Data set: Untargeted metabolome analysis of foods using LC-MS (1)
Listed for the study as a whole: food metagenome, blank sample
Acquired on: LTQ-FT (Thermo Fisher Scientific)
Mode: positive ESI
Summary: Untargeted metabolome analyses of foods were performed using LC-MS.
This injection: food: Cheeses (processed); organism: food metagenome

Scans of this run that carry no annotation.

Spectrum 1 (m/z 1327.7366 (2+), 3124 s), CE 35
Peak m/z | I(rel)
----- | -----
1789.693 | 0.03
1884.250 | 0.03
1888.297 | 0.04
1912.898 | 0.04
1914.447 | 0.13
1916.187 | 0.03
1942.381 | 0.06
1947.665 | 0.84
1950.578 | 0.07
1951.901 | 0.54
1952.759 | 0.30
1955.847 | 0.05
1956.797 | 0.05
1969.778 | 0.04
1970.711 | 0.04
1972.578 | 0.10
1989.146 | 0.13
1993.773 | 0.34
1995.606 | 0.05
1996.518 | 0.07
1998.899 | 1.00
1999.924 | 0.25

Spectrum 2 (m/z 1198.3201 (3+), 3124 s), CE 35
Peak m/z | I(rel)
----- | -----
1180.913 | 0.07
1384.121 | 0.24
1734.774 | 0.07
1745.772 | 0.21
1765.561 | 0.11
1858.828 | 0.11
1902.707 | 0.28
1905.205 | 0.10
1914.285 | 0.07
1932.958 | 0.07
1939.491 | 0.85
1948.831 | 0.14
1955.037 | 0.15
1960.781 | 0.63
1964.822 | 0.18
1969.125 | 0.08
1973.668 | 0.23
1976.995 | 0.08
1978.228 | 0.11
1980.261 | 0.07
1988.942 | 1.00
1991.018 | 0.53

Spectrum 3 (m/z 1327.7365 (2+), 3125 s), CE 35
Peak m/z | I(rel)
----- | -----
1310.839 | 0.05
1833.625 | 0.05
1838.925 | 0.18
1846.353 | 0.08
1876.676 | 0.09
1881.486 | 1.00
1907.683 | 0.12
1927.135 | 0.14
1928.193 | 0.36
1937.307 | 0.07
1954.608 | 0.11
1955.349 | 0.19
1962.049 | 0.14
1967.871 | 0.05
1970.866 | 0.16
1975.227 | 0.05
1985.580 | 0.13
1991.988 | 0.49
1994.559 | 0.19
1996.699 | 0.16
1997.917 | 0.12
1999.245 | 0.06

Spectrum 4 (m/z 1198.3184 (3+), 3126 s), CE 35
Peak m/z | I(rel)
----- | -----
1780.831 | 0.02
1808.895 | 0.06
1876.546 | 0.04
1887.708 | 0.12
1892.572 | 0.20
1909.240 | 0.03
1923.464 | 0.03
1927.617 | 0.10
1930.555 | 0.02
1935.440 | 0.10
1950.002 | 0.04
1952.643 | 0.45
1955.132 | 0.04
1957.322 | 0.03
1958.921 | 0.07
1964.457 | 1.00
1972.675 | 0.05
1982.254 | 0.08
1986.511 | 0.02
1992.332 | 0.42
1993.767 | 0.16
1996.925 | 0.32

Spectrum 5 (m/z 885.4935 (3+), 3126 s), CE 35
Peak m/z | I(rel)
----- | -----
1830.841 | 0.06
1870.942 | 0.07
1892.380 | 0.08
1902.433 | 0.18
1923.460 | 0.20
1925.913 | 0.08
1935.702 | 0.21
1940.618 | 0.06
1952.272 | 0.27
1955.372 | 0.07
1957.898 | 0.04
1965.994 | 0.06
1967.040 | 0.03
1969.343 | 0.09
1970.689 | 0.05
1975.241 | 0.03
1979.885 | 0.07
1983.363 | 0.35
1986.505 | 1.00
1991.850 | 0.05
1992.895 | 0.06
1998.974 | 0.09

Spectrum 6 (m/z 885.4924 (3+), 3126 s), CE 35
Peak m/z | I(rel)
----- | -----
799.696 | 0.38
836.003 | 0.59
1032.567 | 0.14
1090.284 | 0.13
1813.153 | 0.37
1890.606 | 0.26
1928.777 | 0.30
1937.547 | 0.12
1939.232 | 0.66
1943.172 | 0.17
1945.141 | 0.28
1954.992 | 0.85
1960.473 | 0.83
1961.702 | 0.55
1963.108 | 0.17
1972.656 | 0.42
1973.812 | 1.00
1979.105 | 0.29
1979.824 | 0.36
1984.914 | 0.31
1986.026 | 0.33
1996.225 | 0.18

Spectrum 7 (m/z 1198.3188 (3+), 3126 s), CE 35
Peak m/z | I(rel)
----- | -----
1059.565 | 0.05
1123.762 | 0.04
1175.806 | 0.04
1180.475 | 0.13
1878.924 | 0.08
1898.312 | 0.72
1907.082 | 0.15
1952.659 | 0.08
1954.610 | 0.18
1957.508 | 0.06
1960.320 | 0.31
1970.262 | 0.15
1973.179 | 0.10
1976.100 | 0.06
1977.382 | 0.14
1978.089 | 0.27
1981.132 | 0.82
1984.276 | 0.08
1986.868 | 0.27
1994.635 | 0.11
1998.841 | 1.00
1999.546 | 0.17

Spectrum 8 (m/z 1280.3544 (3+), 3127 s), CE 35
Peak m/z | I(rel)
----- | -----
1073.481 | 0.91
1074.564 | 0.61
1172.640 | 0.28
1383.820 | 0.55
1384.484 | 0.22
1385.509 | 0.23
1467.709 | 0.31
1484.823 | 1.00
1485.851 | 0.52
1675.173 | 0.25
1734.741 | 0.36
1790.191 | 0.20
1896.685 | 0.36
1900.210 | 0.34
1921.889 | 0.23
1935.659 | 0.36
1939.761 | 0.27
1952.271 | 0.24
1979.965 | 0.87
1980.982 | 0.92
1995.555 | 0.24
1998.522 | 0.36

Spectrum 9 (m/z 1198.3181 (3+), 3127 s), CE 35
Peak m/z | I(rel)
----- | -----
1180.897 | 0.19
1374.383 | 0.13
1708.250 | 0.12
1827.901 | 0.13
1852.440 | 0.35
1882.820 | 0.36
1893.186 | 0.22
1904.338 | 0.21
1912.495 | 0.19
1921.611 | 0.12
1931.731 | 0.44
1934.503 | 0.19
1951.464 | 0.11
1955.384 | 0.16
1960.018 | 0.45
1963.271 | 0.25
1964.068 | 0.20
1965.205 | 0.29
1972.213 | 1.00
1974.786 | 0.43
1978.918 | 0.54
1988.587 | 0.32

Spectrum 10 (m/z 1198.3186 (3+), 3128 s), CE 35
Peak m/z | I(rel)
----- | -----
930.225 | 0.04
1069.378 | 0.04
1762.202 | 0.05
1842.683 | 0.05
1858.187 | 0.70
1886.707 | 0.07
1889.210 | 0.08
1890.781 | 0.06
1908.975 | 0.04
1911.261 | 0.06
1924.521 | 0.06
1931.059 | 0.07
1952.377 | 0.25
1960.571 | 0.15
1961.344 | 0.18
1967.999 | 0.16
1969.310 | 0.15
1975.635 | 1.00
1978.792 | 0.07
1984.592 | 0.52
1986.741 | 0.05
1994.732 | 0.10

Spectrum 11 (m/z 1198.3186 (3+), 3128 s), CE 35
Peak m/z | I(rel)
----- | -----
827.493 | 0.52
828.590 | 0.13
926.489 | 0.09
1282.604 | 0.10
1334.223 | 0.19
1375.340 | 0.11
1384.008 | 1.00
1611.089 | 0.10
1666.266 | 0.18
1675.353 | 0.33
1735.027 | 0.29
1736.009 | 0.18
1762.486 | 0.27
1859.127 | 0.09
1860.177 | 0.15
1881.671 | 0.30
1886.676 | 0.18
1904.830 | 0.27
1974.652 | 0.28
1982.512 | 0.35
1989.451 | 0.07
1991.942 | 0.60

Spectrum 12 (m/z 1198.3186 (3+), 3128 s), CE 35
Peak m/z | I(rel)
----- | -----
1023.870 | 0.10
1179.568 | 0.09
1180.536 | 0.11
1782.239 | 0.09
1837.447 | 0.18
1857.665 | 0.24
1872.127 | 0.08
1896.631 | 0.41
1897.361 | 0.77
1901.011 | 0.75
1913.301 | 0.22
1916.231 | 0.55
1921.306 | 0.16
1933.514 | 0.11
1942.447 | 0.47
1950.788 | 0.50
1958.556 | 0.11
1961.855 | 0.24
1970.510 | 1.00
1988.964 | 0.11
1990.960 | 0.45
1996.277 | 0.11

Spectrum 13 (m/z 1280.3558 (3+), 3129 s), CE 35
Peak m/z | I(rel)
----- | -----
1559.639 | 0.07
1815.888 | 0.20
1829.791 | 0.08
1851.868 | 0.06
1908.814 | 0.33
1912.346 | 0.09
1938.574 | 0.13
1941.327 | 1.00
1948.093 | 0.29
1958.297 | 0.36
1963.630 | 0.27
1964.496 | 0.08
1976.997 | 0.07
1979.623 | 0.33
1981.918 | 0.56
1983.950 | 0.07
1988.341 | 0.25
1989.012 | 0.11
1990.682 | 0.17
1991.422 | 0.35
1994.975 | 0.19
1999.381 | 0.40

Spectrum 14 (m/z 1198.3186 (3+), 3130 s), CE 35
Peak m/z | I(rel)
----- | -----
970.695 | 0.04
1014.826 | 0.04
1023.395 | 0.04
1098.719 | 0.04
1169.800 | 0.06
1179.741 | 0.09
1180.786 | 0.11
1890.658 | 0.09
1917.274 | 0.12
1922.660 | 0.51
1938.666 | 0.05
1945.417 | 0.08
1946.047 | 0.40
1948.509 | 0.23
1950.179 | 0.05
1956.110 | 0.06
1970.855 | 0.07
1975.535 | 0.17
1995.096 | 0.09
1995.916 | 1.00
1997.069 | 0.12
1998.966 | 0.08

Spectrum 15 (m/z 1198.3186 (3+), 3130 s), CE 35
Peak m/z | I(rel)
----- | -----
827.596 | 0.17
868.546 | 0.07
1025.617 | 0.11
1375.101 | 0.07
1384.030 | 0.35
1384.865 | 0.13
1666.384 | 0.15
1675.200 | 0.15
1734.880 | 0.12
1735.836 | 0.09
1901.938 | 0.44
1905.606 | 0.11
1928.988 | 0.66
1933.724 | 0.10
1943.090 | 0.09
1950.745 | 0.15
1960.886 | 0.18
1979.844 | 0.21
1982.405 | 0.12
1985.816 | 1.00
1989.638 | 0.22
1997.624 | 0.09

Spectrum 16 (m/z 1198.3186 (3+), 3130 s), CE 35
Peak m/z | I(rel)
----- | -----
1828.497 | 0.46
1859.183 | 0.23
1896.220 | 0.18
1903.301 | 0.96
1904.545 | 1.00
1911.501 | 0.12
1913.184 | 0.09
1932.038 | 0.14
1935.681 | 0.10
1941.389 | 0.78
1943.605 | 0.09
1945.833 | 0.34
1947.544 | 0.28
1965.626 | 0.15
1975.483 | 0.11
1976.788 | 0.25
1981.100 | 0.74
1981.720 | 0.14
1982.405 | 0.24
1987.167 | 0.15
1996.108 | 0.16
1999.823 | 0.40

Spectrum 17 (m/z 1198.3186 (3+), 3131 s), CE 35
Peak m/z | I(rel)
----- | -----
1384.666 | 0.09
1881.358 | 0.45
1914.102 | 0.18
1919.159 | 0.04
1925.403 | 0.08
1927.755 | 0.22
1931.909 | 0.39
1939.883 | 0.04
1941.455 | 0.04
1946.724 | 0.60
1947.536 | 0.06
1950.770 | 0.47
1956.902 | 0.10
1960.393 | 0.04
1967.043 | 0.13
1968.734 | 0.06
1970.817 | 1.00
1977.803 | 0.04
1980.244 | 0.04
1985.409 | 0.96
1986.031 | 0.05
1996.418 | 0.03

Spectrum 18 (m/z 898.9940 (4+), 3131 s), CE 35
Peak m/z | I(rel)
----- | -----
583.433 | 0.11
827.544 | 0.32
828.479 | 0.12
868.212 | 0.84
871.479 | 0.17
1032.625 | 0.30
1033.725 | 0.17
1383.864 | 0.27
1734.797 | 0.12
1826.879 | 0.19
1868.781 | 0.27
1915.421 | 0.25
1917.327 | 0.29
1966.812 | 0.21
1967.567 | 0.16
1971.428 | 0.13
1979.245 | 0.29
1990.540 | 0.39
1991.706 | 1.00
1992.412 | 0.90
1996.205 | 0.28
1999.389 | 0.12

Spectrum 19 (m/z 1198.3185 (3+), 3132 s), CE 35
Peak m/z | I(rel)
----- | -----
868.316 | 0.03
1897.530 | 0.06
1903.723 | 0.03
1916.746 | 0.06
1918.902 | 0.03
1921.758 | 0.09
1925.633 | 0.08
1940.199 | 0.05
1949.844 | 0.13
1955.759 | 0.02
1956.448 | 0.02
1960.396 | 0.05
1962.137 | 0.05
1966.135 | 0.03
1973.969 | 0.03
1978.371 | 0.02
1979.365 | 0.04
1983.842 | 1.00
1988.932 | 0.17
1997.183 | 0.03
1998.824 | 0.05
1999.838 | 0.27

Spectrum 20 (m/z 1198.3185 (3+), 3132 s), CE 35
Peak m/z | I(rel)
----- | -----
1023.906 | 0.06
1110.725 | 0.07
1352.483 | 0.07
1542.256 | 0.10
1772.931 | 0.26
1857.437 | 0.12
1866.800 | 0.12
1877.622 | 0.16
1894.720 | 0.07
1912.374 | 0.16
1921.587 | 0.17
1931.741 | 0.16
1945.443 | 0.31
1951.892 | 0.11
1953.123 | 0.40
1961.397 | 0.14
1962.860 | 0.15
1966.830 | 0.10
1972.485 | 1.00
1975.734 | 0.07
1994.283 | 0.39
1998.293 | 0.20

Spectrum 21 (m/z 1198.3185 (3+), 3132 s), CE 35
Peak m/z | I(rel)
----- | -----
827.432 | 0.02
1334.743 | 0.02
1335.406 | 0.03
1384.487 | 0.06
1667.288 | 0.03
1675.755 | 0.02
1676.659 | 0.04
1729.220 | 0.03
1735.268 | 0.03
1898.574 | 0.03
1901.191 | 1.00
1915.251 | 0.11
1915.903 | 0.02
1975.616 | 0.41
1977.175 | 0.05
1999.846 | 0.05

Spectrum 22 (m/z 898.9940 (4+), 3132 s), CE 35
Peak m/z | I(rel)
----- | -----
1726.359 | 0.04
1824.331 | 0.09
1914.552 | 0.02
1917.903 | 0.10
1931.421 | 0.03
1942.718 | 0.09
1943.413 | 0.19
1952.247 | 0.20
1955.980 | 0.04
1962.957 | 0.06
1968.260 | 0.05
1979.199 | 0.17
1981.542 | 0.05
1984.379 | 0.03
1985.514 | 0.04
1993.683 | 0.14
1996.582 | 0.18
1997.715 | 0.06
1999.764 | 1.00

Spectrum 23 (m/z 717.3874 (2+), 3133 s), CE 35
Peak m/z | I(rel)
----- | -----
245.156 | 0.03
508.302 | 0.15
583.461 | 0.08
607.238 | 0.69
827.462 | 1.00
926.496 | 0.12
1171.735 | 0.02
1189.378 | 0.12

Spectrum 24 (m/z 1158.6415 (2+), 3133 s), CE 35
Peak m/z | I(rel)
----- | -----
583.656 | 0.05
682.642 | 0.07
683.656 | 0.10
684.571 | 0.07
1007.574 | 0.09
1009.308 | 0.33
1259.896 | 0.06
1873.335 | 0.10
1897.391 | 0.06
1898.955 | 0.06
1914.752 | 0.15
1940.691 | 1.00
1950.217 | 0.82
1952.032 | 0.10
1957.025 | 0.06
1964.720 | 0.24
1972.444 | 0.15
1980.480 | 0.28
1989.878 | 0.57
1990.897 | 0.07
1994.184 | 0.18
1999.672 | 0.10

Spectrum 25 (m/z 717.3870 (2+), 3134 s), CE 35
Peak m/z | I(rel)
----- | -----
245.187 | 0.03
409.168 | 0.02
507.521 | 0.02
508.253 | 0.16
583.387 | 0.08
589.335 | 0.02
607.340 | 0.92
827.428 | 1.00
926.512 | 0.18
1009.003 | 0.02
1013.496 | 0.03
1188.972 | 0.06
1189.609 | 0.14

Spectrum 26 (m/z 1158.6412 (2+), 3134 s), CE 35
Peak m/z | I(rel)
----- | -----
583.377 | 0.12
584.460 | 0.13
655.519 | 0.13
682.397 | 0.57
683.479 | 0.86
684.550 | 0.11
909.602 | 0.12
961.436 | 0.19
1007.800 | 0.29
1008.575 | 1.00
1009.555 | 0.32
1058.906 | 0.09
1139.740 | 0.09
1859.058 | 0.23
1934.602 | 0.93
1940.937 | 0.09
1943.112 | 0.34
1952.783 | 0.14
1970.031 | 0.16
1980.126 | 0.20
1995.808 | 0.14
1999.665 | 0.34

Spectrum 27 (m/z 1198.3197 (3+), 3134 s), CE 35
Peak m/z | I(rel)
----- | -----
827.452 | 0.06
1375.696 | 0.05
1384.606 | 0.20
1385.380 | 0.06
1675.861 | 0.07
1734.951 | 0.04
1819.717 | 0.08
1911.522 | 0.03
1926.930 | 0.18
1928.172 | 0.44
1934.831 | 0.05
1943.172 | 0.09
1953.311 | 0.05
1957.352 | 1.00
1962.464 | 0.08
1985.928 | 0.05
1989.084 | 0.04
1990.861 | 0.13
1992.769 | 0.04
1993.555 | 0.12
1994.763 | 0.04
1998.253 | 0.08

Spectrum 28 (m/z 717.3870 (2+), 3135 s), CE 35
Peak m/z | I(rel)
----- | -----
245.157 | 0.03
508.214 | 0.17
579.449 | 0.02
583.532 | 0.08
607.265 | 0.91
827.479 | 1.00
926.524 | 0.14
1188.849 | 0.02
1189.499 | 0.11

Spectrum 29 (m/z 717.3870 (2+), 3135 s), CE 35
Peak m/z | I(rel)
----- | -----
245.166 | 0.03
409.256 | 0.03
508.371 | 0.12
583.521 | 0.07
607.246 | 0.72
827.570 | 1.00
926.505 | 0.14
1025.497 | 0.02
1171.380 | 0.02
1188.977 | 0.04
1189.672 | 0.09

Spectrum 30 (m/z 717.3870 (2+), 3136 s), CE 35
Peak m/z | I(rel)
----- | -----
245.213 | 0.03
508.272 | 0.12
583.377 | 0.09
607.253 | 0.85
608.163 | 0.02
827.487 | 1.00
828.479 | 0.04
926.465 | 0.11
1171.335 | 0.03
1189.350 | 0.12

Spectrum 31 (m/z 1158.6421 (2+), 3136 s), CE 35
Peak m/z | I(rel)
----- | -----
684.674 | 0.12
1057.628 | 0.13
1259.676 | 0.12
1810.641 | 0.10
1822.486 | 0.56
1838.860 | 0.10
1877.956 | 0.14
1894.038 | 0.09
1913.046 | 0.25
1925.577 | 0.23
1927.514 | 0.16
1950.305 | 0.13
1952.710 | 0.17
1960.239 | 0.09
1964.650 | 0.12
1969.526 | 0.18
1976.412 | 1.00
1980.484 | 0.31
1981.701 | 0.30
1990.725 | 0.14
1996.834 | 0.23
1999.663 | 0.95

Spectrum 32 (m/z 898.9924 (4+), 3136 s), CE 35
Peak m/z | I(rel)
----- | -----
1783.891 | 0.08
1889.308 | 0.30
1914.078 | 0.23
1918.507 | 0.10
1925.010 | 0.06
1937.133 | 0.42
1938.487 | 0.06
1944.307 | 0.05
1959.624 | 1.00
1971.286 | 0.04
1974.778 | 0.04
1978.409 | 0.05
1980.357 | 0.17
1981.575 | 0.08
1984.090 | 0.70
1986.185 | 0.18
1987.103 | 0.16
1990.876 | 0.16
1992.174 | 0.08
1996.016 | 0.26
1997.866 | 0.04
1998.814 | 0.10

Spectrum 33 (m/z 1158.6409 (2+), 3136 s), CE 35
Peak m/z | I(rel)
----- | -----
583.520 | 0.13
655.560 | 0.08
682.443 | 0.42
683.448 | 0.84
684.404 | 0.09
909.542 | 0.12
961.531 | 0.10
1007.764 | 0.36
1008.619 | 1.00
1009.583 | 0.30
1058.640 | 0.09
1139.636 | 0.17
1916.399 | 0.09
1917.354 | 0.29
1945.171 | 0.23
1951.950 | 0.68
1955.362 | 0.21
1959.548 | 0.15
1963.614 | 0.18
1967.666 | 0.25
1979.184 | 0.20
1998.594 | 0.50

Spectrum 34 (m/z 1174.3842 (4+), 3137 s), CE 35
Peak m/z | I(rel)
----- | -----
1737.937 | 0.15
1781.602 | 0.16
1788.694 | 0.10
1834.870 | 0.10
1862.390 | 0.09
1896.903 | 0.56
1903.656 | 0.27
1909.659 | 0.29
1917.398 | 0.73
1931.235 | 0.87
1943.034 | 0.81
1951.076 | 1.00
1955.555 | 0.11
1958.471 | 0.10
1960.912 | 0.22
1963.557 | 0.13
1968.899 | 0.11
1971.186 | 0.14
1975.079 | 0.09
1990.702 | 0.11
1994.300 | 0.47
1995.807 | 0.21

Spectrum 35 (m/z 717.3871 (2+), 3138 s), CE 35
Peak m/z | I(rel)
----- | -----
245.102 | 0.04
409.128 | 0.02
508.265 | 0.16
583.501 | 0.08
607.252 | 0.82
827.475 | 1.00
926.482 | 0.14
1171.536 | 0.02
1189.397 | 0.12

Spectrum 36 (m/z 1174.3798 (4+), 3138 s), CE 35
Peak m/z | I(rel)
----- | -----
1878.234 | 0.06
1885.883 | 0.12
1906.497 | 0.37
1914.545 | 0.05
1927.289 | 0.28
1929.946 | 0.13
1930.711 | 0.09
1937.894 | 0.07
1939.722 | 0.04
1943.370 | 0.23
1948.865 | 0.58
1952.036 | 0.15
1960.063 | 0.57
1963.396 | 0.05
1965.957 | 0.29
1972.892 | 0.12
1974.858 | 0.49
1976.780 | 0.05
1980.689 | 0.13
1989.294 | 1.00
1991.102 | 0.10
1999.614 | 0.08

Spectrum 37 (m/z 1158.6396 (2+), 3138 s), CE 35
Peak m/z | I(rel)
----- | -----
682.389 | 0.06
1009.445 | 0.08
1057.653 | 0.29
1084.036 | 0.06
1241.925 | 0.08
1259.828 | 0.41
1841.690 | 0.09
1909.645 | 0.06
1918.911 | 0.07
1938.464 | 0.06
1949.176 | 0.43
1956.591 | 0.06
1958.520 | 0.25
1968.009 | 0.48
1972.420 | 0.08
1974.787 | 0.25
1976.848 | 0.21
1978.332 | 0.08
1985.847 | 1.00
1994.360 | 0.07
1995.613 | 0.11
1997.393 | 0.08

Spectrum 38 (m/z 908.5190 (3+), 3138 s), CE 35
Peak m/z | I(rel)
----- | -----
455.328 | 0.05
583.368 | 0.12
763.499 | 0.05
809.666 | 0.05
880.679 | 0.13
890.527 | 0.07
891.527 | 0.08
1850.370 | 0.30
1914.471 | 0.11
1921.295 | 0.10
1934.561 | 0.08
1940.720 | 0.06
1946.653 | 0.53
1949.654 | 0.37
1950.536 | 1.00
1969.628 | 0.06
1975.678 | 0.14
1979.946 | 0.06
1982.200 | 0.33
1987.359 | 0.12
1994.663 | 0.38
1999.361 | 0.06

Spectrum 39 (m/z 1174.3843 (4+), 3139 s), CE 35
Peak m/z | I(rel)
----- | -----
1777.568 | 0.15
1806.700 | 0.42
1889.776 | 0.16
1914.351 | 0.10
1915.479 | 1.00
1929.142 | 0.12
1941.142 | 0.09
1944.051 | 0.23
1954.995 | 0.11
1957.579 | 0.31
1965.934 | 0.86
1967.695 | 0.70
1972.594 | 0.20
1977.667 | 0.09
1980.878 | 0.09
1983.402 | 0.18
1985.997 | 0.46
1987.363 | 0.10
1990.897 | 0.15
1992.654 | 0.46
1994.120 | 0.16
1996.944 | 0.23

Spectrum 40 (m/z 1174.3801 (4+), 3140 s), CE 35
Peak m/z | I(rel)
----- | -----
1840.017 | 0.06
1849.291 | 0.03
1896.258 | 0.11
1906.984 | 0.02
1908.104 | 0.04
1927.142 | 0.04
1929.131 | 0.02
1959.088 | 0.03
1976.826 | 0.07
1981.923 | 0.02
1983.311 | 0.40
1988.225 | 0.02
1991.360 | 0.06
1995.697 | 1.00

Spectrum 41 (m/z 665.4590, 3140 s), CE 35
Peak m/z | I(rel)
----- | -----
211.041 | 0.18
324.253 | 0.25
342.225 | 1.00
421.278 | 0.07
437.292 | 0.05
455.398 | 0.39
506.436 | 0.12
534.451 | 0.41
552.331 | 0.12
619.504 | 0.04
647.395 | 0.14

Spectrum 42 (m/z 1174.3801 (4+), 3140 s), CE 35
Peak m/z | I(rel)
----- | -----
682.516 | 0.02
1008.335 | 0.03
1133.590 | 0.03
1240.924 | 0.03
1255.382 | 0.03
1876.483 | 0.08
1893.996 | 0.05
1910.407 | 0.18
1921.927 | 0.06
1928.198 | 0.08
1931.674 | 0.08
1954.305 | 0.09
1955.376 | 0.03
1959.542 | 0.04
1972.887 | 0.04
1974.443 | 0.34
1976.948 | 0.09
1981.950 | 0.10
1986.850 | 0.41
1992.111 | 0.04
1994.764 | 0.66
1999.924 | 1.00

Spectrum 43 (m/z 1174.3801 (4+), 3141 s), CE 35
Peak m/z | I(rel)
----- | -----
1132.474 | 0.37
1148.265 | 1.00
1149.192 | 0.09
1195.738 | 0.10
1300.816 | 0.07
1478.833 | 0.10
1561.180 | 0.07
1834.620 | 0.25
1910.033 | 0.20
1921.767 | 0.08
1926.195 | 0.30
1936.121 | 0.11
1947.574 | 0.24
1963.088 | 0.10
1967.001 | 0.07
1973.888 | 0.20
1984.241 | 0.47
1986.202 | 0.08
1987.147 | 0.26
1991.581 | 0.13
1994.730 | 0.17
1998.674 | 0.38

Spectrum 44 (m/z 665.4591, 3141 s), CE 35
Peak m/z | I(rel)
----- | -----
211.118 | 0.19
245.283 | 0.03
324.338 | 0.21
342.348 | 1.00
421.310 | 0.08
437.321 | 0.03
455.329 | 0.36
506.475 | 0.08
534.397 | 0.40
552.451 | 0.10
619.627 | 0.05
647.452 | 0.16

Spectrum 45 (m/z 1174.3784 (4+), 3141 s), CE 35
Peak m/z | I(rel)
----- | -----
1009.555 | 0.04
1156.225 | 0.04
1230.989 | 0.03
1390.901 | 0.03
1876.761 | 0.03
1900.222 | 1.00
1910.060 | 0.05
1915.125 | 0.05
1930.741 | 0.03
1947.211 | 0.05
1949.564 | 0.08
1957.438 | 0.15
1969.541 | 0.06
1977.213 | 0.03
1979.971 | 0.08
1985.457 | 0.04
1988.879 | 0.03
1990.302 | 0.05
1992.215 | 0.03
1995.486 | 0.09
1997.903 | 0.06
1999.862 | 0.03

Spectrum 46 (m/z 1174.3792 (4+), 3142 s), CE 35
Peak m/z | I(rel)
----- | -----
1043.003 | 0.03
1110.426 | 0.03
1148.274 | 0.07
1801.884 | 0.05
1903.058 | 0.30
1916.344 | 0.36
1916.989 | 0.03
1924.545 | 0.03
1935.134 | 0.08
1937.764 | 0.05
1941.325 | 0.18
1944.264 | 0.04
1945.953 | 0.05
1956.409 | 0.04
1965.479 | 0.08
1975.520 | 0.20
1980.360 | 0.23
1985.110 | 0.04
1985.863 | 0.08
1988.527 | 0.07
1994.600 | 0.16
1997.458 | 1.00

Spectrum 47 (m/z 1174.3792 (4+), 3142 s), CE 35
Peak m/z | I(rel)
----- | -----
728.390 | 0.03
1099.358 | 0.04
1132.568 | 0.09
1135.840 | 0.03
1148.184 | 0.20
1158.306 | 0.03
1300.866 | 0.05
1457.922 | 0.02
1698.477 | 0.03
1927.042 | 0.02
1936.565 | 0.02
1944.277 | 0.05
1949.268 | 0.26
1964.450 | 0.19
1976.311 | 0.12
1979.080 | 0.11
1990.537 | 0.11
1992.812 | 0.06
1994.042 | 1.00
1995.793 | 0.02
1998.127 | 0.03
1999.957 | 0.04

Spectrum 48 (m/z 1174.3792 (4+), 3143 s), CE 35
Peak m/z | I(rel)
----- | -----
1008.465 | 0.10
1109.421 | 0.06
1156.566 | 0.09
1892.686 | 0.38
1915.030 | 0.06
1923.189 | 0.20
1944.632 | 0.36
1949.706 | 0.10
1952.111 | 0.73
1953.690 | 1.00
1960.399 | 0.06
1963.179 | 0.06
1964.700 | 0.07
1975.392 | 0.08
1982.025 | 0.46
1982.945 | 0.08
1987.151 | 0.23
1989.473 | 0.86
1993.554 | 0.07
1997.318 | 0.05
1998.228 | 0.44
1999.823 | 0.21

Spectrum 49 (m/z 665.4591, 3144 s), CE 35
Peak m/z | I(rel)
----- | -----
211.088 | 0.21
245.137 | 0.03
324.221 | 0.20
342.274 | 1.00
421.335 | 0.07
437.341 | 0.04
455.374 | 0.36
506.522 | 0.12
534.470 | 0.34
552.432 | 0.14
619.597 | 0.05
647.439 | 0.15

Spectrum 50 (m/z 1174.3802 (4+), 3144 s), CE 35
Peak m/z | I(rel)
----- | -----
1878.302 | 0.04
1913.115 | 0.04
1932.953 | 1.00
1934.250 | 0.06
1943.503 | 0.11
1946.830 | 0.04
1953.113 | 0.07
1960.059 | 0.08
1963.584 | 0.05
1964.653 | 0.06
1965.315 | 0.47
1966.146 | 0.09
1969.620 | 0.16
1971.256 | 0.06
1973.500 | 0.10
1974.471 | 0.34
1983.514 | 0.05
1985.031 | 0.04
1987.699 | 0.34
1989.681 | 0.15
1993.072 | 0.08
1999.060 | 0.15

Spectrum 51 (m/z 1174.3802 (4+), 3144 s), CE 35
Peak m/z | I(rel)
----- | -----
1148.212 | 0.22
1825.995 | 0.45
1877.344 | 0.31
1913.731 | 0.39
1918.700 | 0.12
1922.403 | 0.17
1923.059 | 0.25
1932.737 | 0.66
1936.699 | 0.31
1942.298 | 0.08
1949.673 | 0.11
1955.793 | 0.08
1956.760 | 0.13
1958.525 | 0.14
1974.477 | 0.15
1978.960 | 0.19
1982.998 | 0.10
1986.196 | 0.09
1987.880 | 0.21
1990.654 | 0.19
1992.630 | 0.20
1993.866 | 1.00

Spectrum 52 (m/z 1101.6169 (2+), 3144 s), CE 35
Peak m/z | I(rel)
----- | -----
1027.051 | 0.11
1046.707 | 0.10
1057.557 | 0.85
1127.744 | 0.15
1145.657 | 1.00
1727.890 | 0.17
1873.661 | 0.17
1887.443 | 0.13
1903.828 | 0.11
1908.889 | 0.14
1924.590 | 0.60
1928.827 | 0.33
1931.263 | 0.27
1932.246 | 0.13
1942.394 | 0.14
1943.412 | 0.20
1967.774 | 0.10
1970.233 | 0.53
1980.069 | 0.37
1987.536 | 0.12
1991.238 | 0.25
1993.573 | 0.13

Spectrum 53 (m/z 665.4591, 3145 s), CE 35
Peak m/z | I(rel)
----- | -----
211.020 | 0.19
212.057 | 0.02
245.134 | 0.03
324.240 | 0.22
325.212 | 0.03
342.228 | 1.00
343.251 | 0.16
421.252 | 0.06
455.321 | 0.38
456.364 | 0.08
506.417 | 0.08
507.487 | 0.04
534.395 | 0.33
535.444 | 0.09
552.386 | 0.09
553.455 | 0.03
619.452 | 0.03
647.421 | 0.12
648.490 | 0.05

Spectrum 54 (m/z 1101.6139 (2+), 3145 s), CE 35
Peak m/z | I(rel)
----- | -----
1860.095 | 0.08
1883.763 | 0.13
1891.514 | 0.08
1926.813 | 0.08
1928.029 | 0.49
1930.794 | 0.13
1936.026 | 0.33
1938.790 | 0.15
1940.483 | 0.15
1953.682 | 0.15
1954.745 | 1.00
1955.846 | 0.61
1957.906 | 0.27
1960.584 | 0.41
1966.091 | 0.53
1970.088 | 0.61
1971.760 | 0.97
1974.021 | 0.23
1985.194 | 0.07
1987.864 | 0.31
1994.144 | 0.16
1996.224 | 0.12

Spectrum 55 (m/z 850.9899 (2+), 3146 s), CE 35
Peak m/z | I(rel)
----- | -----
473.344 | 0.82
539.523 | 0.37
620.674 | 0.43
707.306 | 0.46
719.264 | 0.67
735.966 | 0.71
736.699 | 0.53
742.486 | 0.35
792.370 | 0.48
808.306 | 0.47
827.096 | 0.39
833.291 | 0.66
891.216 | 0.38
892.517 | 0.42
962.585 | 1.00
977.586 | 0.49
1002.076 | 0.77
1018.893 | 0.37
1070.814 | 0.66
1260.874 | 0.45
1470.905 | 0.43
1618.961 | 0.34

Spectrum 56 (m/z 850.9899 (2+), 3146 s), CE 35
Peak m/z | I(rel)
----- | -----
437.249 | 0.04
441.353 | 0.09
550.222 | 0.10
574.379 | 0.02
607.374 | 0.05
632.971 | 0.13
721.829 | 0.04
731.081 | 0.09
735.879 | 0.32
742.504 | 0.12
792.448 | 1.00
803.392 | 0.11
898.631 | 0.14
959.612 | 0.13
1016.659 | 0.03
1034.753 | 0.03
1094.794 | 0.06
1151.714 | 0.15
1260.726 | 0.46
1261.572 | 0.02
1470.816 | 0.38
1471.958 | 0.03

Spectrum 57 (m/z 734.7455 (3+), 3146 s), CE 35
Peak m/z | I(rel)
----- | -----
652.093 | 0.12
1819.412 | 1.00
1842.177 | 0.89
1874.028 | 0.63
1877.517 | 0.75
1882.441 | 0.60
1922.528 | 0.20
1924.687 | 0.20
1926.998 | 0.38
1938.579 | 0.40
1955.767 | 0.12
1963.422 | 0.34
1964.537 | 0.33
1965.710 | 0.47
1968.889 | 0.19
1971.043 | 0.22
1977.051 | 0.27
1982.935 | 0.29
1993.883 | 0.15
1994.835 | 0.15
1997.246 | 0.17
1997.911 | 0.78

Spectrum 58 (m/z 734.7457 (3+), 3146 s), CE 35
Peak m/z | I(rel)
----- | -----
491.347 | 0.09
570.293 | 0.07
652.454 | 0.07
684.938 | 0.10
706.445 | 0.08
1736.649 | 0.12
1810.848 | 0.09
1895.279 | 0.28
1898.964 | 0.17
1902.331 | 0.08
1905.220 | 1.00
1917.442 | 0.08
1936.162 | 0.07
1948.340 | 0.08
1954.271 | 0.32
1958.533 | 0.17
1960.593 | 0.18
1972.363 | 0.39
1978.564 | 0.11
1994.129 | 0.81
1995.219 | 0.09
1997.152 | 0.31

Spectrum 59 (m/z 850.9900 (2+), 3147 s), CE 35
Peak m/z | I(rel)
----- | -----
441.215 | 0.11
550.411 | 0.17
620.432 | 0.12
633.082 | 0.23
672.604 | 0.15
719.295 | 0.45
720.357 | 0.13
731.039 | 0.23
742.601 | 0.46
778.598 | 0.13
792.484 | 1.00
803.688 | 0.13
831.055 | 0.15
898.588 | 0.25
951.934 | 0.27
959.534 | 0.40
969.788 | 0.13
976.241 | 0.38
1001.283 | 0.20
1119.462 | 0.11
1260.718 | 0.72
1470.752 | 0.62

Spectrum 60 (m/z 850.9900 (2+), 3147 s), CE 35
Peak m/z | I(rel)
----- | -----
437.212 | 0.05
441.397 | 0.08
550.247 | 0.10
607.338 | 0.03
632.909 | 0.17
679.421 | 0.04
721.863 | 0.04
731.084 | 0.09
735.896 | 0.35
742.446 | 0.14
792.442 | 1.00
793.611 | 0.03
803.349 | 0.13
898.646 | 0.15
959.556 | 0.15
1034.797 | 0.04
1094.878 | 0.07
1151.762 | 0.17
1260.740 | 0.54
1261.764 | 0.05
1470.837 | 0.40
1471.895 | 0.03

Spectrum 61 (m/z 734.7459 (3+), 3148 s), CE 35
Peak m/z | I(rel)
----- | -----
573.290 | 0.03
652.608 | 0.02
684.902 | 0.04
685.577 | 0.02
908.563 | 0.02
1057.716 | 0.02
1145.710 | 0.03
1853.743 | 0.02
1875.568 | 0.04
1912.452 | 0.10
1949.811 | 1.00
1965.792 | 0.06
1970.304 | 0.08
1973.265 | 0.18
1974.540 | 0.02
1978.730 | 0.92
1980.859 | 0.18
1989.443 | 0.02

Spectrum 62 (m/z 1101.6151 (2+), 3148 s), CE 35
Peak m/z | I(rel)
----- | -----
1057.551 | 0.64
1145.795 | 0.50
1806.250 | 0.13
1860.362 | 0.10
1892.495 | 0.18
1920.786 | 0.98
1926.191 | 0.61
1938.365 | 0.22
1943.830 | 0.27
1946.790 | 0.62
1947.878 | 0.54
1949.196 | 1.00
1966.399 | 0.20
1970.572 | 0.13
1972.694 | 0.15
1978.975 | 0.10
1980.358 | 0.22
1992.499 | 0.40
1994.854 | 0.57
1996.067 | 0.10
1998.258 | 0.15
1999.295 | 0.34

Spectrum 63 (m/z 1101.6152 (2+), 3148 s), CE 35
Peak m/z | I(rel)
----- | -----
1083.786 | 0.08
1127.626 | 0.09
1784.101 | 0.06
1794.718 | 0.07
1819.041 | 0.13
1837.862 | 0.21
1861.275 | 0.07
1873.220 | 0.16
1877.759 | 0.12
1882.340 | 0.07
1937.533 | 0.12
1946.297 | 0.14
1952.689 | 0.18
1955.380 | 0.20
1957.386 | 0.18
1959.052 | 0.45
1968.514 | 0.09
1971.008 | 0.11
1984.046 | 0.06
1987.355 | 1.00
1992.619 | 0.10
1998.696 | 0.17
